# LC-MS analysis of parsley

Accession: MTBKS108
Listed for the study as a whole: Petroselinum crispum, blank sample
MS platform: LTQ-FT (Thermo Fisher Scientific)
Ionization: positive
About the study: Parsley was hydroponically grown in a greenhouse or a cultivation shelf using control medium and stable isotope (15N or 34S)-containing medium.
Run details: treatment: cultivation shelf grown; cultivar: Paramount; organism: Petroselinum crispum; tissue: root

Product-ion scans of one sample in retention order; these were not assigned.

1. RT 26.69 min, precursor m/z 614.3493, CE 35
mz = [203.978,245.066,278.075,358.214,378.122,393.414,401.253,438.232,442.209,452.091,504.073,512.016,512.971,528.108,553.898,570.150,578.004,586.799,591.319,592.607,596.063,604.701]
intensity = [113,92,215,96,117,108,128,128,337,113,129,118,327,138,179,456,117,479,204,96,1000,145]

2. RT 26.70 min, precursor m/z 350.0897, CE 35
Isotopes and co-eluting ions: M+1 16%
mz = [169.998,188.068]
intensity = [128,1000]

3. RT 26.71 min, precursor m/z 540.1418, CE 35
mz = [179.076,233.001,308.122,319.093,336.172,393.129,411.228,447.244,465.211,522.263,523.261]
intensity = [26,42,114,22,356,38,1000,34,115,112,21]

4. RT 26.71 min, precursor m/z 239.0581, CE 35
mz = [101.000,132.941,221.100]
intensity = [53,54,1000]

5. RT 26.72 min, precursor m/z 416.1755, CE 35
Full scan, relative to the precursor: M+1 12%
mz = [162.864,222.800,254.142,284.229,303.066,317.921,320.104,320.827,339.076,352.255,356.220,372.349,374.935,381.187,397.145,398.181,399.049,407.135,407.765]
intensity = [64,62,52,25,42,26,115,527,1000,39,31,38,24,26,53,163,36,66,28]

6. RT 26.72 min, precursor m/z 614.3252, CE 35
mz = [271.952,355.209,364.278,376.054,397.338,406.078,414.675,440.233,452.422,463.271,464.246,468.569,482.462,483.408,484.509,498.466,527.023,555.516,568.170,595.339,596.266,604.540]
intensity = [357,260,201,148,185,173,238,214,969,215,214,151,505,147,395,402,365,658,257,802,1000,425]

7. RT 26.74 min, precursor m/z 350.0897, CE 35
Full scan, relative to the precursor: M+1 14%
mz = [169.967,187.946]
intensity = [133,1000]

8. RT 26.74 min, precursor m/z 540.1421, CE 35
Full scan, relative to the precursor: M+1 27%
mz = [179.052,233.096,308.151,336.091,393.177,411.158,465.233,522.287]
intensity = [21,58,91,365,27,1000,129,95]

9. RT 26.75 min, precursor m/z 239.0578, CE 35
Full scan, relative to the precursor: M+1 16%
mz = [82.983,101.057,132.995,221.069]
intensity = [20,48,60,1000]

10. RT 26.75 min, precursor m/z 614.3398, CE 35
mz = [233.163,306.322,310.251,362.211,370.161,430.856,433.313,468.557,481.264,482.356,483.232,485.216,503.707,507.373,512.057,513.859,570.258,576.179,593.790,595.494,596.373,597.353]
intensity = [299,552,297,276,258,424,447,334,435,296,411,418,654,295,332,604,475,359,433,1000,693,304]

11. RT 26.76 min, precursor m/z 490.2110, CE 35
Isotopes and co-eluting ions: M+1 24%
mz = [147.035,179.031,265.038,295.129,308.007,325.165,328.216,340.833,343.331,361.205,390.118,400.760,403.933,412.249,415.351,424.037,426.878,471.433,472.345,473.249,474.873,481.408]
intensity = [113,231,1000,288,495,142,250,269,329,120,114,109,175,142,110,180,253,456,876,128,126,140]

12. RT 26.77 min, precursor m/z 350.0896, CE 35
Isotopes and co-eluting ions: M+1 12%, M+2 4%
mz = [170.063,187.974]
intensity = [118,1000]

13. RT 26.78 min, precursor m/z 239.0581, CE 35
mz = [101.039,132.931,220.999]
intensity = [56,55,1000]

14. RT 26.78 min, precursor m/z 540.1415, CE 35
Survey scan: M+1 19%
mz = [233.087,308.110,318.037,336.226,393.082,411.136,447.216,465.233,522.186]
intensity = [55,111,37,292,22,1000,20,106,144]

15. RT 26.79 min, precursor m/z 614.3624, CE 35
mz = [237.245,274.096,304.195,385.181,391.307,407.264,419.455,448.336,481.810,485.330,493.327,502.821,510.063,521.566,547.343,556.586,564.509,570.326,574.260,596.263,602.641,605.285]
intensity = [333,324,246,250,214,644,490,481,400,760,610,246,628,491,417,1000,352,344,415,930,572,591]

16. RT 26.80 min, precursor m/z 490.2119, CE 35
mz = [146.965,259.265,265.095,294.015,294.706,308.073,325.249,341.746,343.228,344.289,361.106,369.231,384.295,400.055,405.954,415.257,425.456,426.805,446.098,454.663,461.444,471.814]
intensity = [126,231,1000,65,201,239,107,65,479,75,139,124,117,104,70,163,129,182,104,79,66,539]

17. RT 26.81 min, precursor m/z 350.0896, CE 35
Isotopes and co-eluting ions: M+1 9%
mz = [170.056,187.984]
intensity = [128,1000]

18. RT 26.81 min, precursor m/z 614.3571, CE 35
mz = [208.064,249.097,335.883,424.462,427.156,438.364,450.810,452.335,482.543,487.417,508.953,512.760,521.977,526.137,550.012,560.316,585.433,586.075,587.034,596.198,597.461,605.130]
intensity = [293,109,125,150,124,248,163,159,151,160,259,274,122,130,168,207,114,108,110,1000,415,175]

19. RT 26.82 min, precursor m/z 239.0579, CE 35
mz = [101.062,132.928,221.003]
intensity = [59,64,1000]

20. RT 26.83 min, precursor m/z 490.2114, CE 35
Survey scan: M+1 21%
mz = [154.947,178.982,229.105,265.014,295.070,306.105,308.191,310.945,325.089,340.833,343.197,360.337,361.079,401.457,426.862,430.432,444.263,446.776,468.976,470.213,472.357,475.454]
intensity = [167,95,124,773,272,86,355,105,189,163,572,83,154,118,348,98,157,118,119,78,1000,91]

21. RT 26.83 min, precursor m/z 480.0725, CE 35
mz = [168.917,192.949,210.968,219.008,235.110,247.047,265.090,283.057,295.025,300.325,301.106,312.287,317.192,329.179,330.308,330.939,347.343,348.113,367.059,435.249,436.454,462.251]
intensity = [224,51,66,31,164,62,335,97,41,65,120,48,32,53,79,208,45,51,42,187,43,1000]

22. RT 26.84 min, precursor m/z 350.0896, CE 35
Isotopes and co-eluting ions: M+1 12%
mz = [170.026,187.990]
intensity = [132,1000]

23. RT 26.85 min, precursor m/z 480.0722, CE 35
mz = [149.907,151.079,169.044,193.088,211.065,235.041,247.130,264.972,282.911,294.908,300.998,303.100,312.201,318.168,329.659,330.772,348.115,351.176,433.883,435.309,436.252,462.281]
intensity = [52,45,271,86,52,203,113,227,141,56,208,35,120,48,32,214,65,34,49,230,93,1000]

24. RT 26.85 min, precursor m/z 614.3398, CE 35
mz = [193.846,284.735,338.030,376.666,383.724,392.243,407.935,442.147,452.247,456.029,508.655,512.744,524.740,527.924,542.374,560.250,567.449,570.492,578.349,596.135,597.282,604.574]
intensity = [185,238,87,83,124,241,192,171,117,179,137,378,154,120,159,103,147,555,193,1000,132,127]

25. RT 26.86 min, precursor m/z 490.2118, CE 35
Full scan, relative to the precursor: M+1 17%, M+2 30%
mz = [248.986,265.152,323.876,325.188,326.965,341.081,342.303,343.259,344.240,400.404,402.876,415.245,424.276,426.058,426.839,439.219,454.181,472.286,473.191,477.560,480.355,483.776]
intensity = [159,830,162,134,99,286,117,259,151,109,105,276,134,125,133,99,204,1000,304,212,170,124]

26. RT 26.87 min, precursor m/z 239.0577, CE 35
mz = [101.023,132.964,221.027]
intensity = [58,64,1000]

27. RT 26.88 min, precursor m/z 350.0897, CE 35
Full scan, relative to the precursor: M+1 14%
mz = [170.074,188.004]
intensity = [131,1000]

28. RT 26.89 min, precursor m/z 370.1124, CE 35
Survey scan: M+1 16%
mz = [162.193,190.133,203.109,208.042,282.289,295.024,304.744,313.181,324.227,327.243,328.252,329.104,351.248,352.216,353.176,361.290]
intensity = [38,38,29,1000,27,84,28,21,62,106,50,22,58,144,42,36]

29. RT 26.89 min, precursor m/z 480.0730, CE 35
mz = [151.081,169.031,193.019,204.921,211.045,235.153,247.167,258.789,265.113,283.113,295.074,300.823,317.278,318.167,330.043,330.851,348.262,367.145,375.074,435.210,461.526,462.228]
intensity = [136,344,82,49,65,254,234,76,245,116,55,115,59,49,54,169,56,80,51,303,126,1000]

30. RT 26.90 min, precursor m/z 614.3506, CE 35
mz = [213.238,290.132,338.401,350.099,378.130,439.069,452.135,468.303,480.288,482.389,496.262,502.766,512.813,517.814,567.657,569.536,570.628,575.843,582.802,595.458,596.232,597.264]
intensity = [219,261,249,254,174,161,548,207,255,279,295,285,354,442,273,398,396,170,160,381,1000,258]

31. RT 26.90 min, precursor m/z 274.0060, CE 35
mz = [100.049,128.024,142.031,146.070,169.992,175.034,188.088,199.984,214.024,217.040,227.969,230.282,232.033,232.997,238.108,239.228,246.007,250.928,256.105,257.104,258.273,265.262]
intensity = [32,58,465,57,124,21,1000,20,81,35,51,95,377,108,60,31,25,26,306,72,23,28]

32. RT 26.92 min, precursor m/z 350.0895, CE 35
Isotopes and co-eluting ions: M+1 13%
mz = [169.976,187.996]
intensity = [130,1000]

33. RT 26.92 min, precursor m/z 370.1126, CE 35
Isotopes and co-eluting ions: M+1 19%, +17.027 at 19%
mz = [122.082,162.035,190.046,208.086,254.276,295.260,306.836,324.239,325.233,327.165,351.385,352.273,353.157,361.355]
intensity = [20,61,99,1000,29,76,25,39,32,81,52,81,47,23]

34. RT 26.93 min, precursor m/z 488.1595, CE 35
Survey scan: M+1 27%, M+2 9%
mz = [231.031,249.047,291.147,294.689,341.184,351.927,358.831,388.841,406.033,406.822,413.330,443.245,452.513,470.328,471.380]
intensity = [189,1000,23,94,222,23,56,39,130,484,36,29,40,52,35]

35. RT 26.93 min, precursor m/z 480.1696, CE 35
mz = [149.961,151.091,168.984,193.113,210.856,235.114,247.092,264.984,283.018,294.943,299.957,300.984,312.245,318.311,330.739,348.252,435.285,436.316,445.235,461.510,462.227,471.327]
intensity = [39,66,412,118,73,232,105,468,208,53,38,84,97,46,260,52,293,90,37,75,1000,43]

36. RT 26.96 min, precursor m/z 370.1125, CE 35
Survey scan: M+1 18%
mz = [162.057,189.972,208.043,294.919,323.201,325.244,327.231,328.165,351.149,352.155,353.209,360.180]
intensity = [103,95,1000,53,26,34,62,28,35,71,37,38]

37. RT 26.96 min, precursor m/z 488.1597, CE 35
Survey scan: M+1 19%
mz = [144.823,231.046,248.881,294.310,294.948,341.285,405.934,406.817,413.112,424.098,424.815,452.468,469.519,470.346]
intensity = [26,138,1000,21,47,85,81,506,37,112,480,21,29,37]

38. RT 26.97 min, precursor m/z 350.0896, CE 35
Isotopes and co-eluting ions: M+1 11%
mz = [170.004,187.953]
intensity = [119,1000]

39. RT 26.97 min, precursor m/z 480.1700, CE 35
mz = [151.001,169.046,188.970,193.074,210.914,235.088,247.163,265.105,283.043,295.079,300.897,312.190,318.159,329.996,330.869,348.226,351.153,359.213,435.360,436.241,462.076,470.412]
intensity = [113,411,48,113,78,203,139,512,226,77,224,39,34,87,195,95,49,43,397,142,1000,35]

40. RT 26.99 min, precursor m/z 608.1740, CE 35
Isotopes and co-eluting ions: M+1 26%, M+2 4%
mz = [317.152,446.191,479.115,590.335]
intensity = [276,1000,80,23]

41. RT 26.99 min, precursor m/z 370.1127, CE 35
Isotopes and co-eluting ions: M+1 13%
mz = [162.013,189.991,208.102,294.885,326.939,328.208,352.196,353.066]
intensity = [44,75,1000,36,63,24,51,33]

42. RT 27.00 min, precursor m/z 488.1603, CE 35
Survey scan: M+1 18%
mz = [145.056,231.064,248.928,294.060,294.893,341.196,388.922,406.318,406.966,413.034,424.158,424.860,469.331,470.158]
intensity = [30,125,1000,22,80,130,20,224,284,31,145,360,21,42]

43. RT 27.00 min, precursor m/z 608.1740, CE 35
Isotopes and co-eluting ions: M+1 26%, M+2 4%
mz = [317.103,318.122,446.171,447.213,479.125,590.166]
intensity = [264,33,1000,167,91,25]

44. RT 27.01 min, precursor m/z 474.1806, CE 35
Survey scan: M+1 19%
mz = [213.223,231.014,248.829,341.360,342.349,357.221,361.319,374.926,392.953,410.249,411.017,455.455,456.265,464.689]
intensity = [22,97,154,52,43,55,26,195,583,226,1000,62,114,58]

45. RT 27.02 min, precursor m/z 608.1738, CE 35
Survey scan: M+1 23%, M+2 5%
mz = [317.102,446.186,479.057,590.353]
intensity = [298,1000,74,20]

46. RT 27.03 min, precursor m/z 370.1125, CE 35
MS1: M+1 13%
mz = [162.064,189.975,208.035,327.271,351.258,352.200]
intensity = [54,49,1000,54,22,47]

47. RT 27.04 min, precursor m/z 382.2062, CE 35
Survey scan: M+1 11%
mz = [148.952,167.084,185.086,213.165,214.158,220.099,253.247,266.285,275.066,292.951,307.278,310.296,311.246,329.096,336.265,346.262,363.331,364.262,367.025,367.994,373.185,374.410]
intensity = [797,863,124,517,125,286,266,248,202,1000,537,363,148,506,173,299,571,626,309,245,140,114]

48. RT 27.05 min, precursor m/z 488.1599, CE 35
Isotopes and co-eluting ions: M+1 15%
mz = [145.073,231.131,249.055,256.147,294.781,341.163,355.316,359.308,389.095,405.365,406.819,413.224,423.951,424.744,469.216,470.459,476.370]
intensity = [58,195,1000,28,61,216,43,21,27,20,514,25,59,433,26,70,26]

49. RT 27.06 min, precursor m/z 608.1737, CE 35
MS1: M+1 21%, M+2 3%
mz = [317.084,446.173,479.067,590.329]
intensity = [282,1000,74,21]

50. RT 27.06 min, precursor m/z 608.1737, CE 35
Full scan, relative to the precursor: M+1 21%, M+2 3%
mz = [317.077,318.090,446.189,447.262,479.055,590.243]
intensity = [235,34,1000,151,98,29]

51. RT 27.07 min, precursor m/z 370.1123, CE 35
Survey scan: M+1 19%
mz = [162.051,189.996,208.096,307.157,325.175,327.110,351.401,352.213,353.050]
intensity = [42,51,1000,21,36,33,59,44,23]

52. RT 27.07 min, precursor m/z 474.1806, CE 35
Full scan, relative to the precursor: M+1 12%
mz = [213.094,230.943,248.928,356.900,374.927,392.889,410.080,410.881,455.345,456.215]
intensity = [31,87,134,31,197,567,66,1000,25,54]

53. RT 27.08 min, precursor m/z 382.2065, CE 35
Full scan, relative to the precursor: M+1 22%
mz = [131.168,137.107,149.008,166.930,185.012,213.128,219.960,235.037,253.100,266.253,293.076,306.216,307.251,311.255,328.804,337.658,341.005,346.419,347.089,363.276,364.334,365.183]
intensity = [74,110,624,1000,112,452,363,128,125,135,849,86,329,84,400,186,275,182,140,806,467,132]

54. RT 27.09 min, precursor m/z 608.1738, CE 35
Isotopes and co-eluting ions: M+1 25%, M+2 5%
mz = [317.113,446.179,479.190]
intensity = [288,1000,73]

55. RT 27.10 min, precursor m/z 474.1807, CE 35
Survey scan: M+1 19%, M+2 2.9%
mz = [231.059,248.849,357.297,374.444,375.075,392.330,392.977,410.189,410.903,456.375]
intensity = [104,100,23,44,157,66,474,144,1000,24]

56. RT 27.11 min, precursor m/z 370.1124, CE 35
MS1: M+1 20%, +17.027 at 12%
mz = [162.075,189.980,208.109,237.062,324.197,327.238,352.309,353.209,360.760]
intensity = [49,82,1000,22,30,34,29,27,29]

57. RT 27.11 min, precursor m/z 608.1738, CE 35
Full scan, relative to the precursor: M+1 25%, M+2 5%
mz = [317.104,318.204,446.181,447.182,479.092,590.185]
intensity = [240,26,1000,148,86,21]

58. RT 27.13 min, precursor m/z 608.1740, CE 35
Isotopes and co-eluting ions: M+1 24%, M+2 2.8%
mz = [317.165,446.170,479.104,590.345]
intensity = [294,1000,86,22]

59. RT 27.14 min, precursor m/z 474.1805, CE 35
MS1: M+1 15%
mz = [231.061,248.936,356.959,374.847,392.215,393.046,410.156,410.884,456.199]
intensity = [98,81,33,170,49,536,137,1000,22]

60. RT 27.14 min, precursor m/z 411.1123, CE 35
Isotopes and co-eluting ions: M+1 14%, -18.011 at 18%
mz = [126.968,129.999,137.081,213.150,230.973,232.001,239.230,248.186,249.096,264.158,278.191,313.316,344.703,361.955,367.737,374.432,375.247,390.303,392.873,393.757,402.033,402.889]
intensity = [65,39,58,219,193,70,67,178,76,40,51,114,103,46,85,63,172,58,1000,93,135,46]

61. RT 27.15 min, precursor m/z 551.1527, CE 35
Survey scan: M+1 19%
mz = [170.985,260.041,389.147,533.291]
intensity = [66,111,1000,32]

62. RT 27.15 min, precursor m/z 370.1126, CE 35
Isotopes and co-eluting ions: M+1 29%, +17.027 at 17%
mz = [162.016,190.035,208.116,237.124,305.870,327.158,351.159,352.218,353.189,360.792]
intensity = [44,80,1000,48,26,84,35,91,44,59]

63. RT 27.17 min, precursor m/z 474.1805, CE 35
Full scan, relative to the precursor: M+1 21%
mz = [212.946,230.940,248.221,249.031,357.193,374.976,392.925,410.292,410.913,456.513]
intensity = [23,119,28,114,30,180,622,226,1000,35]
